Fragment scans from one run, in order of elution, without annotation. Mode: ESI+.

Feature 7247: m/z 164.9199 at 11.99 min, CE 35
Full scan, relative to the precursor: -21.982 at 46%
51.4271 574
54.7247 552
62.4307 559
64.5234 519
108.5532 560
121.8333 531
133.6296 633
147.3286 663
147.3374 913
147.3455 716
147.3540 900
147.3632 821
147.3726 999
147.3809 589
161.6188 588

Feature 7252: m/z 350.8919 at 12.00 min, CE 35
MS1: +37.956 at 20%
90.9761 999
137.9796 688
143.1083 680
170.0351 723

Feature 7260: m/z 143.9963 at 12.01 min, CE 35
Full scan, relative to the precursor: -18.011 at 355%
84.9593 999
134.0118 835

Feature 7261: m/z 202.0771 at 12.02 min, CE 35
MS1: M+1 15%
52.0722 46
53.9907 29
56.0731 30
58.0648 65
86.0961 75
123.9534 33
168.0421 34
177.8422 31
202.0769 999

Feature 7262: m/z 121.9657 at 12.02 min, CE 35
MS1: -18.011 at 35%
54.9964 889
62.9286 999
78.9891 810
79.8923 781
93.0568 995
107.0723 904

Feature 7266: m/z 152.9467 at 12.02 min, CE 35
56.0833 828
105.0445 812
108.0439 999
146.8676 744

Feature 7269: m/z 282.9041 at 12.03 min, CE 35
61.7956 327
65.1361 349
66.2059 336
79.5259 314
89.0592 999
97.1682 317
102.3857 326
127.8146 360
139.3716 347
147.3341 322
147.3423 429
147.3514 466
147.3599 732
147.3694 561
147.3790 316
149.1147 289
157.6083 316
173.4592 851

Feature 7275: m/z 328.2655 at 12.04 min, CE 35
75.0256 686
89.0594 340
93.0363 510
98.9837 999
102.9870 200
117.0727 311
125.1633 217
137.1759 191
147.9432 232
154.1541 220
283.1735 462
290.8761 213
294.1857 210
304.2274 285
323.2054 222

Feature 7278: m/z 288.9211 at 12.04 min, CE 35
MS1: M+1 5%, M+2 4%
57.0696 393
90.9762 999
171.1373 422
220.9339 256

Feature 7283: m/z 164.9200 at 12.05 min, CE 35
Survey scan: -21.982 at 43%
56.1429 999
56.6229 775
60.7075 776
61.8971 844
64.9598 806
68.3159 818
77.2231 779
79.2789 790
92.5147 799
107.2815 760

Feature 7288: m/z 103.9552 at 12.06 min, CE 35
58.0649 999
60.0803 528
62.9287 927
65.9014 440

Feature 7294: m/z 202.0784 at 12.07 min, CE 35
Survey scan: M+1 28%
86.0959 63
103.1358 32
123.0414 29
156.8098 31
193.1900 31
202.0768 999

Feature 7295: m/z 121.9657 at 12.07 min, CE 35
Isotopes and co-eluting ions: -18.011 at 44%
62.9286 503
78.0030 624
80.0490 999
85.9386 556
94.0647 896
120.0865 596

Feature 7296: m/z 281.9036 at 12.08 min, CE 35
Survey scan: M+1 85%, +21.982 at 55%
60.0576 536
70.9374 637
78.0759 631
83.0886 571
90.9763 999
181.1505 481
212.0609 534

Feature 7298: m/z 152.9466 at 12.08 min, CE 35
54.0846 708
61.9840 799
64.9523 708
108.0439 999
126.8853 833
128.0175 747

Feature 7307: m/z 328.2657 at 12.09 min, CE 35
75.0255 265
89.0593 286
93.0362 569
98.9837 999
141.8672 188
212.7618 181
304.2290 241
316.0858 186

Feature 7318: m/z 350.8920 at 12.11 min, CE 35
83.9636 985
89.0593 981
131.1167 871
184.9942 944
296.0032 999

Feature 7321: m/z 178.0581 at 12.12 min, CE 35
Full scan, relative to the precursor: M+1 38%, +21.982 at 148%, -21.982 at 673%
64.9658 290
75.0316 334
79.0736 302
88.0212 820
91.0537 999

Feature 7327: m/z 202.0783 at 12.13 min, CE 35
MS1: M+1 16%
55.3389 36
87.1892 30
89.3477 28
91.8118 30
96.6501 28
100.2089 31
112.9990 31
125.2914 33
157.5108 35
173.4645 87
202.0769 999

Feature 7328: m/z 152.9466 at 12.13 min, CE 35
67.9302 475
69.9631 494
95.0599 508
108.0440 999
130.0161 518

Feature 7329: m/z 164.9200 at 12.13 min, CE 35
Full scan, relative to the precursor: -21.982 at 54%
71.9668 851
75.9320 839
103.9207 863
164.9209 999

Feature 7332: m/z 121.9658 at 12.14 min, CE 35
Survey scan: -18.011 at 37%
65.9047 519
80.0490 999
93.0567 530
94.0646 668
102.8797 574
103.1021 523

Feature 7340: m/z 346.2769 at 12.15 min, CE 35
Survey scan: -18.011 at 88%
70.8844 173
74.0517 155
75.0256 790
87.0318 176
91.9865 195
93.0361 999
93.1009 201
117.0722 370
126.8899 231
138.0778 189
239.0003 178
249.2339 165
304.2295 886
304.7475 182

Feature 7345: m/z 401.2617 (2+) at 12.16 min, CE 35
87.9614 97
89.0592 177
96.0240 99
96.2311 91
99.8909 96
108.8756 96
114.6112 124
115.6864 115
133.0850 256
134.5231 196
152.7440 150
153.1754 149
173.4607 999
187.9003 157
212.8203 157
223.2269 165
241.8748 143
307.4060 168
312.3505 208
335.3716 199
469.6448 206
625.8401 224

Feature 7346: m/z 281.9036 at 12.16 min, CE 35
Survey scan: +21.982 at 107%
59.9816 405
66.0827 367
73.0281 427
85.0654 379
89.0058 459
90.9085 356
90.9762 999
94.0345 455
180.9464 443
205.8500 446

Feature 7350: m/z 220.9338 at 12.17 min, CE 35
60.2441 267
90.9761 999
91.7246 255
97.9111 256
106.5032 228
107.6599 255
173.4636 518

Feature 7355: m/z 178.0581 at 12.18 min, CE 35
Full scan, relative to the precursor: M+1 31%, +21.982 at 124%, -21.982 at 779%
80.0688 321
88.0211 905
91.0538 999
119.0489 723

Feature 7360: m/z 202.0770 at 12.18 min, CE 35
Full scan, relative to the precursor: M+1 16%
58.9228 35
95.1074 31
156.8594 30
169.7950 44
170.2051 43
202.0769 999

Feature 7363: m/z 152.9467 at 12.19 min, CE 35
51.1314 470
52.9467 456
56.2537 420
59.1927 423
65.1643 494
107.0003 509
147.3325 496
147.3403 596
147.3503 810
147.3595 999
147.3689 628
147.3786 591

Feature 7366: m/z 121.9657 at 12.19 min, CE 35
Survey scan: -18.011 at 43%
52.0511 636
52.0526 407
54.0346 509
74.9535 409
80.0490 502
82.0883 479
82.0910 546
94.0647 999
110.8687 443

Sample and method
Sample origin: Homo sapiens
Acquired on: Obitrap ID-X Tribrid
Method: HILIC, positive ESI, metabolomics
Material: tibial bone
Decomposition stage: Fresh
Time: 2-10 days (fresh, pre-placement)
Clinical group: deceased body donor
Study: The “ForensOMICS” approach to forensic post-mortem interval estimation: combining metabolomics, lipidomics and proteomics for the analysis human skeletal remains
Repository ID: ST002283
